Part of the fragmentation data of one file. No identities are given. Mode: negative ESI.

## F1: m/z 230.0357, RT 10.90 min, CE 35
149.9810:100 150.9078:2 150.9553:2

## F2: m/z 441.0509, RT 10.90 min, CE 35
265.0932:2 265.1281:2 300.0770:9 304.9389:4 350.9185:3 351.0987:3 373.1818:3 381.1150:4 395.0404:100 396.0442:12 426.0402:3

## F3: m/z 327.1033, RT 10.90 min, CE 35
85.0374:4 95.0227:9 103.0132:3 113.0349:100 114.0384:4 151.0543:18 175.0413:68 176.0450:2 190.9465:3 260.1207:6 282.0117:8 283.1821:3

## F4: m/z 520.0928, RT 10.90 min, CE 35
325.9035:5 343.9860:2 388.0128:7 399.1658:3 401.1811:4 422.9891:3 432.0390:27 433.0419:3 452.8021:2 476.0651:100 477.0681:13

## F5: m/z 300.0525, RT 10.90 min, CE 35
124.0068:9 144.9446:3 149.9861:29 173.9837:4 187.9994:3 199.9994:7 238.0516:3 239.1287:2 254.0102:27 256.0622:100 257.0654:7 257.1391:4 282.0415:25

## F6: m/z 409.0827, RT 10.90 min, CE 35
233.0342:100 234.0378:7 255.0053:4 329.1185:10 349.1827:5

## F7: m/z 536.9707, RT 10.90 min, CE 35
212.0017:6 230.0125:6 232.8739:3 247.8383:100 248.8462:3 263.8695:3 265.8659:3 276.0003:6 416.7555:3 417.1386:3 417.1755:3 439.1234:3 458.0519:4 492.0981:19 493.1015:8 500.9666:4 502.0615:7 518.9212:4

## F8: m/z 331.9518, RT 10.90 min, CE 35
212.0018:100 213.0054:7 252.0871:3 253.0714:2 263.1028:4 312.9526:3 313.9440:2

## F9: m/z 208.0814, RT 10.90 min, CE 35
145.9446:5 164.0871:100 165.0907:6

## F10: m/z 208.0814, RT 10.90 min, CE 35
145.9445:6 164.0870:100 165.0906:7

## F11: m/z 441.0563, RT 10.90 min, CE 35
265.0075:3 300.0825:3 304.9446:3 381.1201:3 395.0457:100 396.0497:13 426.0452:2

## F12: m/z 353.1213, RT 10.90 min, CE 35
113.0349:2 179.0517:7 191.0739:100 192.0774:6 262.8830:3 316.0469:3

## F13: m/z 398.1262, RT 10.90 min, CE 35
137.0343:2 216.9987:7 318.1614:100 319.1652:16

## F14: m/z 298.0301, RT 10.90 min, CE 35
113.0363:8 121.0419:2 175.0427:6 219.1609:3 230.0359:74 230.9223:2 231.0394:5 237.1730:3 238.0961:2 252.0200:100 253.0237:6 253.1180:3 253.8628:6 253.9364:3 255.1968:3 281.1673:6

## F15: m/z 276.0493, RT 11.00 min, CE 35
197.1130:4 208.0106:100 208.9811:2 209.0063:2

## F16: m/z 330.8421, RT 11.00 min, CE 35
96.9597:2 212.0018:77 232.8740:100 250.8847:27 263.1032:6 286.8252:2 295.9307:5 311.9492:6 312.8300:47

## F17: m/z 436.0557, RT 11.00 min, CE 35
154.9438:22 175.0243:23 182.8896:17 193.0349:52 212.9493:28 256.9392:62 261.1340:26 270.8283:49 274.9497:100 292.9597:24 317.0329:61 338.0887:27 346.0589:29 390.0485:20 391.9743:58 392.0637:28 407.1925:18 418.0096:24

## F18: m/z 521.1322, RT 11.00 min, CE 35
209.8918:4 216.0269:4 294.9729:3 325.9033:22 344.9235:15 345.0617:4 345.9314:6 401.1812:100 402.1847:14 422.9885:25 423.9939:4 440.7135:3 440.9995:5 441.7178:9 442.0565:7 452.8005:8 462.1018:4 476.8037:4

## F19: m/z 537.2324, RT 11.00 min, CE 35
185.0628:96 229.0933:7 273.1236:71 317.1549:6 339.2002:9 361.1841:65 362.1876:6 446.9453:6 457.1811:11 469.9563:25 470.1187:58 477.2052:100 478.2093:12 490.1860:6 491.1890:8 502.0926:84 519.2199:46 520.0600:36

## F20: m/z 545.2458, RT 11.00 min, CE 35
260.8731:100 263.9796:11 350.0867:14 369.0285:13 369.0815:5 369.1096:8 370.0252:9 371.0877:4 402.8048:24 424.9204:10 424.9883:6 425.1676:10 477.8787:9 485.2231:14 526.9684:7 527.1328:19 527.2337:81 528.2371:11

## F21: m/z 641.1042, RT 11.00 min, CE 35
358.0540:7 521.1297:2 543.1352:100 544.1388:18

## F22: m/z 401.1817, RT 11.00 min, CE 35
113.0333:27 175.0396:66 193.0519:65 207.1201:5 208.0794:6 225.0965:11 225.1327:100 226.1363:13 230.0637:10 266.0435:10 285.0804:10 300.9574:7 334.0543:36 339.1388:5 358.0691:15 365.9906:5 383.1336:6 383.1681:7

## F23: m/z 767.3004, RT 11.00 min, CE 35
375.0902:100 376.0384:3 376.1055:2

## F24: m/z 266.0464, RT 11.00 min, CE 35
145.0762:5 208.0817:100 209.0855:10 219.8669:4 250.0172:3

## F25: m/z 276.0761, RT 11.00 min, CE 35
197.1012:4 208.0817:100 209.0855:9

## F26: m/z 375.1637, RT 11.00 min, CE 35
141.0311:61 183.0457:3 185.0614:100 186.0651:2 189.0957:6 211.0798:6 229.0920:3 233.1261:19 251.1384:3 255.1102:8 273.1224:7 277.1565:7 299.1404:7 358.1786:2

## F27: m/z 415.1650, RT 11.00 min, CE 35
113.0360:16 151.1279:6 175.0423:41 177.1102:6 193.0544:21 195.1221:34 196.1259:2 221.1032:4 239.1160:100 240.1203:8 241.1320:19 347.1689:3 355.1374:2 357.1497:16 358.1542:2 371.1128:7 371.1702:5 397.1515:8

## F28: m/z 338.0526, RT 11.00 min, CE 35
292.0422:100 293.0458:10

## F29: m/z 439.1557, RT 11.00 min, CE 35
164.0891:6 208.0829:100 209.0866:8 392.9762:2 393.1188:2 393.9765:2 394.2745:2 420.2577:2

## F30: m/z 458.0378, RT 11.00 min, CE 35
216.9090:13 242.0125:10 263.1032:9 279.9893:19 280.9925:19 281.1147:12 281.9832:20 312.9846:14 313.9874:12 314.9809:18 334.9763:14 338.0876:100 338.8160:15 339.0908:13 350.8929:12 360.0698:21 360.8157:17 411.0611:10
